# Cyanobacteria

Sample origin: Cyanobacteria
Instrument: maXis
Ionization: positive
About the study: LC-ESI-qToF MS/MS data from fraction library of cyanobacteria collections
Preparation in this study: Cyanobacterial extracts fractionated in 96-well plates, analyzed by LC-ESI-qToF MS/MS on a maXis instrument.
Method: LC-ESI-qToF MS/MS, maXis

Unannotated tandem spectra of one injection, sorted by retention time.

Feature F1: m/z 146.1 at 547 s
msms = [(67.4,6),(68.2,6),(95.9,5),(100.1,22),(101.1,7),(104.0,33),(104.0,7),(105.0,3),(106.0,15),(112.7,6),(115.4,7),(118.1,7),(122.0,36),(123.0,10),(124.0,25),(132.0,40),(134.0,19),(135.0,6),(146.1,100)]

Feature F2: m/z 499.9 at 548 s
msms = [(159.0,17),(184.9,5),(227.0,100),(227.0,5),(297.1,4),(362.9,13),(430.9,9),(496.6,21),(497.4,4),(497.6,12)]

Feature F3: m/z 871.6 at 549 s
msms = [(159.0,47),(178.4,8),(227.0,65),(243.9,8),(279.2,9),(294.9,9),(362.9,38),(430.9,23),(435.1,8),(498.9,20),(505.2,8),(517.6,8),(527.9,8),(533.2,22),(534.3,12),(566.9,25),(569.4,10),(592.3,39),(593.3,64),(594.3,21),(595.3,10),(634.9,15),(702.9,9),(736.8,10),(830.3,29),(864.7,10),(868.5,15),(871.6,100)]

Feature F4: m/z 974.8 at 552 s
msms = [(132.2,10),(159.0,20),(227.0,100),(294.9,12),(362.9,84),(363.9,11),(430.9,26),(431.9,13),(446.9,11),(490.1,11),(494.6,10),(498.9,17),(504.9,9),(513.4,9),(566.9,20),(634.9,16),(634.9,13),(684.6,10),(702.9,68),(770.9,15),(771.9,14),(838.8,17),(840.8,9),(840.8,9),(872.8,10),(906.8,11),(940.9,10),(974.8,12)]

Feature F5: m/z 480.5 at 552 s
msms = [(202.2,6),(227.0,7),(256.3,20),(310.3,6),(341.0,8),(355.2,6),(382.2,7),(415.0,6),(441.3,11),(442.3,8),(449.4,5),(464.5,5),(477.5,6),(480.6,100),(480.7,4)]

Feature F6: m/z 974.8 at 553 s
msms = [(74.2,7),(133.1,7),(157.1,7),(159.0,17),(160.0,8),(177.1,6),(227.0,100),(294.9,23),(299.4,7),(346.4,7),(352.8,7),(362.9,55),(363.9,11),(430.9,24),(431.9,11),(466.5,22),(494.6,11),(498.9,9),(554.5,7),(566.9,9),(702.9,38),(745.3,9),(770.9,17),(799.9,8),(838.8,18),(872.8,7),(906.8,17),(974.8,14)]

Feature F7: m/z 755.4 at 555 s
msms = [(710.4,36),(711.4,100),(712.4,68),(713.4,15),(752.4,5),(753.4,4)]

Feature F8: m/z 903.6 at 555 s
msms = [(159.0,18),(227.0,100),(229.0,7),(243.9,8),(294.9,22),(311.3,8),(362.9,31),(430.9,48),(498.9,27),(503.2,7),(508.6,7),(538.3,7),(566.9,14),(616.2,7),(626.3,8),(634.8,8),(634.9,25),(634.9,9),(635.9,8),(702.9,24),(703.9,14),(710.4,7),(770.8,46),(838.8,11),(842.6,8),(852.8,7),(889.5,8),(903.6,21)]

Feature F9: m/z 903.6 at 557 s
msms = [(159.0,23),(216.9,8),(227.0,100),(227.9,10),(232.1,6),(294.9,10),(338.1,7),(362.9,19),(430.9,36),(431.0,8),(431.9,6),(493.0,9),(498.9,7),(503.3,8),(538.2,9),(549.3,6),(566.9,27),(567.9,8),(634.9,33),(702.9,21),(703.9,7),(770.8,11),(838.9,8),(899.8,8),(901.2,7),(901.6,7),(901.8,8),(903.6,12)]

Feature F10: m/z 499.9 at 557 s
msms = [(91.0,8),(159.0,40),(159.0,4),(162.9,5),(227.0,100),(228.0,6),(229.0,7),(230.9,5),(249.1,4),(270.9,6),(294.9,9),(301.1,5),(318.9,5),(320.9,4),(344.9,4),(362.9,30),(363.9,5),(430.9,6),(468.3,4),(496.6,19),(497.6,10)]

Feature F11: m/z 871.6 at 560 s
msms = [(159.0,5),(227.0,15),(362.9,10),(430.9,8),(460.2,4),(498.9,7),(519.2,4),(532.3,4),(533.3,46),(534.3,30),(535.3,7),(566.9,6),(567.9,4),(592.3,42),(593.3,97),(594.3,27),(595.3,9),(596.3,7),(634.9,6),(830.3,4),(831.3,5),(833.3,4),(871.6,100)]

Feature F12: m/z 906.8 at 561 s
msms = [(132.0,6),(159.0,19),(227.0,100),(228.0,6),(294.9,15),(353.2,5),(362.9,7),(362.9,28),(363.0,5),(370.2,6),(430.9,18),(491.2,5),(498.9,6),(502.9,7),(515.2,5),(537.2,7),(566.9,12),(574.2,6),(631.3,7),(634.9,35),(661.3,6),(702.9,16),(736.6,6),(770.9,19),(804.8,6),(838.8,9),(903.4,6),(903.7,5)]

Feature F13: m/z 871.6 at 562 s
msms = [(227.0,27),(362.9,8),(430.9,13),(519.2,6),(533.3,38),(534.3,21),(566.9,5),(592.3,56),(593.3,100),(594.3,32),(595.3,9),(702.9,5),(869.7,5),(871.6,83)]

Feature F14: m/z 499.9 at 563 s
msms = [(91.0,7),(147.8,5),(159.0,29),(160.0,7),(227.0,100),(228.0,6),(294.9,13),(297.0,5),(362.9,24),(430.9,8),(434.9,5),(496.6,12),(497.3,7),(497.3,4),(497.6,11)]

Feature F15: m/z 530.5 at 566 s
msms = [(108.0,3),(159.0,11),(227.0,41),(228.0,4),(245.2,3),(259.1,3),(260.9,4),(279.6,3),(290.9,3),(294.9,5),(319.1,4),(320.7,3),(352.9,3),(362.9,6),(363.9,3),(430.9,13),(431.9,4),(459.4,3),(460.1,3),(489.5,3),(498.3,3),(498.9,3),(527.5,4),(528.5,9),(530.4,6),(530.5,100),(530.6,5),(530.7,3)]

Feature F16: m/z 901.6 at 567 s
msms = [(159.0,13),(216.9,6),(227.0,100),(248.3,6),(294.9,11),(298.9,6),(347.1,7),(362.9,10),(425.9,7),(430.9,9),(461.2,6),(498.9,11),(507.2,6),(566.9,6),(593.2,7),(605.3,10),(606.3,7),(623.3,10),(634.9,7),(641.5,6),(702.9,15),(735.0,6),(770.9,10),(897.6,8),(898.6,7),(899.7,7),(901.6,7),(901.7,6)]

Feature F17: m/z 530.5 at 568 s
msms = [(159.0,14),(226.9,36),(229.6,9),(252.9,8),(283.3,9),(362.9,11),(430.9,9),(463.2,6),(475.9,7),(498.9,6),(526.8,8),(528.4,7),(528.5,6),(528.5,19),(530.5,100),(530.6,6)]

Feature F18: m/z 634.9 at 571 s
msms = [(91.4,6),(102.5,5),(159.0,42),(224.9,5),(227.0,100),(228.0,14),(229.0,5),(235.1,7),(258.3,6),(262.2,5),(264.0,5),(294.9,13),(296.3,7),(297.3,5),(362.9,72),(363.9,22),(420.9,10),(430.9,72),(431.9,16),(434.7,5),(482.5,5),(498.9,26),(499.9,7),(566.9,14),(569.4,7),(632.1,5),(634.7,7),(634.9,11)]

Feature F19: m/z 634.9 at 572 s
msms = [(157.1,6),(159.0,65),(160.0,7),(227.0,100),(228.0,13),(229.0,6),(249.0,7),(270.3,6),(294.9,11),(295.1,6),(299.1,8),(315.9,6),(325.1,8),(326.4,9),(362.9,89),(363.9,14),(369.2,7),(370.3,7),(422.5,7),(430.9,95),(432.9,16),(435.1,7),(464.5,6),(498.9,15),(569.4,7),(598.9,8),(599.4,7),(634.9,6)]

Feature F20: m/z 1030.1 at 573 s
msms = [(135.1,8),(155.1,7),(159.0,12),(227.0,28),(229.0,8),(336.9,7),(354.9,7),(362.9,13),(392.9,7),(403.0,7),(422.9,7),(447.9,7),(470.3,7),(481.5,7),(522.6,100),(523.6,50),(524.6,8),(530.5,7),(540.9,8),(596.8,9),(624.9,8),(702.9,8),(779.6,7),(896.0,7),(976.7,7),(1008.0,11),(1025.7,7),(1027.8,7)]

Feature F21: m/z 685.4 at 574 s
msms = [(159.0,2),(183.1,5),(188.1,4),(201.0,4),(227.0,8),(285.6,3),(352.8,3),(362.9,4),(430.9,2),(437.1,3),(497.3,3),(599.1,4),(629.5,3),(641.7,3),(683.4,3),(683.6,5),(685.4,100),(685.6,6),(685.7,3)]

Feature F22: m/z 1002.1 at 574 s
msms = [(135.1,9),(159.0,9),(227.0,71),(362.9,19),(365.3,8),(374.0,9),(387.9,8),(430.9,9),(492.5,13),(494.6,100),(495.5,9),(495.6,48),(495.7,10),(496.5,9),(496.6,15),(566.8,9),(576.3,10),(618.4,10),(629.0,8),(683.3,8),(702.9,17),(722.4,9),(728.8,8),(770.8,8),(793.5,8),(884.8,8),(900.4,8),(1001.8,8)]

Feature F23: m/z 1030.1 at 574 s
msms = [(159.0,25),(227.0,26),(255.3,9),(258.2,8),(365.1,9),(369.3,8),(420.9,9),(425.9,8),(430.9,10),(447.9,12),(456.2,8),(456.9,9),(489.4,8),(498.9,12),(518.4,9),(522.6,100),(523.6,28),(566.9,10),(758.4,9),(823.9,8),(846.2,14),(926.3,9),(961.7,11),(983.0,8),(993.8,9),(1026.8,11),(1027.8,12),(1030.2,10)]

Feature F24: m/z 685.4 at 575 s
msms = [(226.9,1),(685.3,1),(685.4,100)]

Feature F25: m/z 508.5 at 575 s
msms = [(81.2,2),(84.2,2),(144.1,2),(158.2,2),(159.0,2),(227.0,4),(242.3,1),(242.9,2),(256.3,12),(256.3,2),(257.3,5),(270.3,1),(270.3,2),(284.3,9),(299.3,2),(312.3,2),(379.9,2),(380.4,2),(382.4,1),(424.4,2),(431.9,2),(475.3,2),(482.4,2),(505.3,2),(506.6,2),(508.4,2),(508.5,2),(508.5,100)]

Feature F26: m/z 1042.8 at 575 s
msms = [(159.0,16),(227.0,100),(228.0,9),(294.9,23),(362.9,49),(363.9,10),(430.5,10),(430.9,32),(431.9,17),(432.9,10),(490.8,9),(498.9,18),(508.5,10),(531.5,16),(537.6,10),(566.9,10),(634.9,32),(686.4,10),(702.9,15),(718.4,9),(770.8,15),(771.8,13),(772.9,14),(829.8,9),(838.8,11),(872.8,10),(906.8,21),(1042.8,14)]

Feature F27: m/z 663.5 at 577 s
msms = [(127.2,11),(159.0,39),(201.0,10),(227.0,47),(262.2,10),(307.1,9),(327.1,10),(327.1,10),(362.9,26),(372.1,9),(383.1,16),(388.9,11),(430.9,22),(431.5,10),(439.2,61),(440.2,28),(495.3,79),(496.3,39),(551.3,13),(552.3,9),(566.9,15),(573.6,10),(607.4,24),(608.4,14),(661.5,10),(663.5,100),(663.6,10),(663.7,16)]

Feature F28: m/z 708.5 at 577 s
msms = [(203.1,7),(227.0,29),(243.9,6),(380.2,7),(432.9,7),(439.2,18),(440.2,7),(495.3,70),(496.3,41),(496.4,7),(497.2,7),(497.3,12),(551.3,68),(552.3,23),(553.3,8),(596.0,6),(607.4,15),(608.4,8),(631.0,7),(645.0,6),(663.5,75),(664.5,24),(665.5,13),(673.0,7),(704.5,12),(705.8,10),(706.5,7),(708.5,100)]

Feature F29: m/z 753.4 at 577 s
msms = [(159.0,5),(227.0,11),(616.2,5),(685.4,100),(686.4,47),(687.4,7),(693.3,8),(709.4,34),(710.4,22),(711.4,20),(712.4,11),(713.4,7),(751.5,4),(753.4,15)]

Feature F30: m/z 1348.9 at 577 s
msms = [(226.9,6),(685.4,100),(686.4,45),(687.4,10),(688.4,6),(1348.9,16)]

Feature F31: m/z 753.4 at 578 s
msms = [(227.0,4),(685.4,100),(686.4,40),(687.4,16),(688.5,4),(695.3,4),(709.4,23),(710.4,13),(711.4,17),(712.4,7),(753.4,11)]

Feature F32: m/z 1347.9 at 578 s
msms = [(685.4,100),(686.4,48),(687.4,13),(1347.9,10)]

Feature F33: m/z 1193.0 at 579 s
msms = [(159.0,8),(174.9,5),(226.9,6),(242.9,5),(362.9,7),(363.9,5),(514.9,4),(524.6,7),(527.3,7),(527.4,4),(530.5,9),(530.8,6),(533.3,4),(536.6,5),(566.9,9),(593.4,5),(685.4,100),(685.7,6),(686.4,53),(687.4,24),(786.9,5),(811.2,4),(987.8,5),(991.8,4),(1059.8,4),(1127.8,4),(1155.7,4),(1193.0,18)]

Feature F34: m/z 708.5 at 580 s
msms = [(216.9,6),(227.0,20),(251.0,7),(362.9,9),(383.1,7),(401.0,7),(435.2,7),(437.2,7),(439.2,24),(440.2,9),(474.4,10),(495.3,100),(496.3,37),(497.3,16),(535.8,6),(551.3,57),(552.3,27),(553.3,8),(607.4,14),(608.4,13),(663.4,7),(663.5,45),(664.5,27),(665.5,14),(688.5,9),(705.5,15),(708.4,8),(708.5,56)]

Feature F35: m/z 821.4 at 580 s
msms = [(156.1,8),(159.0,9),(159.2,7),(160.1,7),(161.1,8),(163.1,8),(164.2,8),(227.0,22),(257.0,8),(314.3,7),(341.2,8),(397.3,7),(430.9,13),(443.1,7),(488.3,11),(498.9,7),(528.8,8),(549.5,7),(566.9,7),(672.5,9),(685.4,100),(686.4,54),(687.5,18),(702.9,9),(755.5,8),(788.5,8),(819.6,8),(821.4,11)]

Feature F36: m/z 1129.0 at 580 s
msms = [(186.3,4),(194.0,4),(227.0,29),(233.1,5),(242.9,5),(243.9,5),(381.3,4),(422.3,5),(430.9,7),(447.9,4),(462.3,4),(463.2,4),(466.5,5),(466.5,100),(467.5,41),(467.7,5),(468.5,6),(607.4,5),(636.9,4),(770.9,4),(1008.8,5),(1057.9,4),(1129.0,9)]

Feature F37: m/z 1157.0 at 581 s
msms = [(227.0,18),(242.9,6),(324.3,5),(362.9,14),(430.9,16),(452.2,5),(478.9,5),(490.2,5),(493.6,6),(494.4,5),(494.6,100),(494.9,6),(495.6,53),(496.6,11),(498.9,8),(531.2,6),(540.9,6),(633.5,5),(641.1,6),(685.4,14),(685.5,11),(719.0,7),(725.4,6),(856.8,5),(1092.8,7),(1136.8,5),(1157.0,23),(1157.3,5)]

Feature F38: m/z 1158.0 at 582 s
msms = [(177.1,10),(226.9,19),(242.9,9),(270.1,8),(295.0,9),(362.9,9),(399.6,11),(413.1,9),(430.9,14),(494.6,100),(495.6,47),(496.6,11),(498.9,15),(557.1,11),(634.9,12),(685.4,9),(737.2,9),(831.1,11),(855.8,11),(873.3,11),(957.8,9),(976.3,9),(1046.8,11),(1071.2,9),(1074.8,9),(1101.8,9),(1123.3,15),(1158.0,13)]

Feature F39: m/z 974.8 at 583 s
msms = [(159.0,12),(227.0,100),(229.0,7),(265.0,7),(294.9,27),(311.2,7),(362.9,25),(430.9,18),(441.3,8),(466.5,47),(467.5,26),(468.5,8),(566.9,18),(567.9,10),(634.9,11),(685.4,8),(702.9,31),(703.9,12),(764.7,9),(770.8,22),(838.8,34),(839.8,10),(840.8,14),(858.4,9),(877.3,7),(906.8,10),(928.3,8),(974.8,10)]

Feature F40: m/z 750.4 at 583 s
msms = [(159.0,6),(226.9,11),(275.1,6),(283.1,8),(352.9,6),(380.4,6),(408.3,6),(430.9,8),(457.1,6),(521.9,7),(595.0,6),(653.4,7),(667.8,6),(685.4,26),(686.4,9),(693.3,7),(707.4,6),(709.4,100),(710.1,6),(710.4,48),(711.4,46),(711.5,6),(712.4,20),(713.4,10),(746.6,7),(746.8,10),(747.5,6),(750.5,6)]

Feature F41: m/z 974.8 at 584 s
msms = [(159.0,10),(161.0,6),(166.4,6),(227.0,100),(294.9,17),(302.2,6),(362.9,46),(428.9,6),(430.9,26),(431.9,6),(456.1,6),(466.5,57),(467.5,12),(494.6,12),(508.6,7),(566.9,15),(634.9,8),(634.9,8),(659.5,7),(702.9,25),(703.9,9),(704.8,7),(715.5,7),(770.9,15),(838.8,12),(899.4,6),(907.8,7),(974.8,11)]

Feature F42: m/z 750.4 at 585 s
msms = [(159.0,19),(206.9,8),(227.0,25),(294.9,10),(407.0,7),(410.8,8),(425.0,8),(447.3,7),(494.6,10),(538.0,7),(653.3,8),(661.5,8),(663.6,7),(668.0,8),(685.4,25),(686.5,9),(693.3,8),(694.3,7),(695.4,11),(709.4,100),(710.4,69),(711.4,54),(712.4,15),(746.8,21),(747.8,12),(747.9,16),(750.4,10),(750.5,10)]

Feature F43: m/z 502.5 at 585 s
msms = [(96.9,3),(101.1,3),(123.1,3),(159.0,5),(184.9,3),(227.0,34),(228.0,8),(229.0,5),(294.9,7),(301.2,3),(340.3,4),(340.3,4),(347.0,5),(362.9,4),(363.9,3),(366.9,3),(369.0,3),(395.2,4),(430.9,5),(437.1,4),(437.2,3),(460.5,3),(498.9,3),(499.4,4),(500.5,21),(502.3,7),(502.5,100),(502.8,5)]

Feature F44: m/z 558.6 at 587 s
msms = [(159.0,6),(166.9,7),(218.9,8),(219.9,9),(226.8,6),(226.9,27),(230.9,6),(269.0,6),(284.9,7),(294.9,6),(366.9,6),(398.9,8),(422.9,9),(425.1,6),(425.9,12),(439.5,6),(487.3,6),(489.0,6),(492.0,6),(516.5,6),(554.9,7),(555.6,9),(555.8,10),(556.4,6),(556.5,15),(556.8,8),(558.4,6),(558.6,100)]

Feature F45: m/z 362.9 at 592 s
msms = [(91.0,6),(124.7,5),(159.0,76),(160.0,6),(161.0,6),(227.0,100),(228.0,6),(229.0,5),(263.1,5),(275.0,5),(297.1,5),(330.4,6),(360.3,6),(361.3,5),(363.3,10)]

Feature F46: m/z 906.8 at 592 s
msms = [(159.0,31),(227.0,100),(229.0,8),(295.0,12),(301.2,8),(363.0,31),(364.0,11),(380.3,10),(388.9,7),(420.9,9),(431.0,52),(437.2,7),(499.0,24),(500.0,8),(566.9,25),(581.3,10),(634.9,30),(635.9,14),(694.9,8),(702.9,18),(707.6,9),(770.9,39),(826.4,9),(838.9,21),(903.7,8),(903.7,10),(904.7,13),(906.9,8)]

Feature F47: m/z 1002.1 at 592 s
msms = [(224.1,9),(227.0,33),(228.0,8),(354.9,8),(363.0,28),(431.0,28),(448.0,9),(461.0,8),(467.6,9),(480.6,21),(494.6,19),(494.7,8),(496.7,8),(499.0,8),(501.0,8),(517.3,8),(522.7,100),(523.7,35),(524.1,10),(566.9,10),(634.9,8),(702.9,14),(770.9,19),(838.9,9),(839.0,8),(840.9,8),(960.8,8),(970.4,8)]

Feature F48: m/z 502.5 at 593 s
msms = [(108.1,2),(159.0,3),(160.0,2),(226.9,7),(228.0,4),(229.0,4),(299.0,2),(301.2,2),(328.3,2),(345.9,2),(362.9,1),(363.9,1),(364.9,2),(365.9,2),(367.1,2),(369.1,2),(369.2,2),(370.9,2),(371.6,2),(431.9,1),(434.3,1),(434.5,1),(499.4,3),(499.5,1),(500.5,4),(500.7,2),(502.3,3),(502.5,100)]

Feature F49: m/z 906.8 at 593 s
msms = [(159.0,6),(159.1,6),(172.1,6),(223.1,6),(227.0,100),(228.0,6),(239.2,5),(294.9,8),(362.9,30),(430.9,11),(464.8,5),(498.9,11),(566.9,15),(578.3,5),(631.3,6),(634.9,21),(634.9,6),(635.9,6),(668.9,5),(702.6,6),(702.9,13),(703.9,6),(770.8,35),(780.8,5),(839.8,6),(903.6,6),(904.6,11),(906.8,7)]

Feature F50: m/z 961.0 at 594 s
msms = [(227.0,13),(231.0,5),(237.5,6),(296.0,6),(429.2,5),(466.5,6),(480.5,100),(481.5,6),(481.5,32),(482.5,7),(482.5,10),(492.2,6),(530.0,6),(660.8,6),(678.4,6),(685.3,5),(688.9,6),(733.5,6),(734.5,6),(760.8,6),(828.8,6),(829.9,5),(832.9,6),(862.3,7),(944.5,6),(957.7,6),(958.7,8),(960.8,6)]

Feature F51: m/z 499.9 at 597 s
msms = [(91.0,5),(113.1,4),(134.6,5),(159.0,48),(161.0,4),(168.7,6),(184.9,5),(227.0,100),(228.0,6),(229.0,6),(294.9,10),(362.9,45),(364.9,6),(430.9,9),(495.6,5),(496.6,16),(497.3,5),(497.6,6),(497.8,5),(500.3,6)]
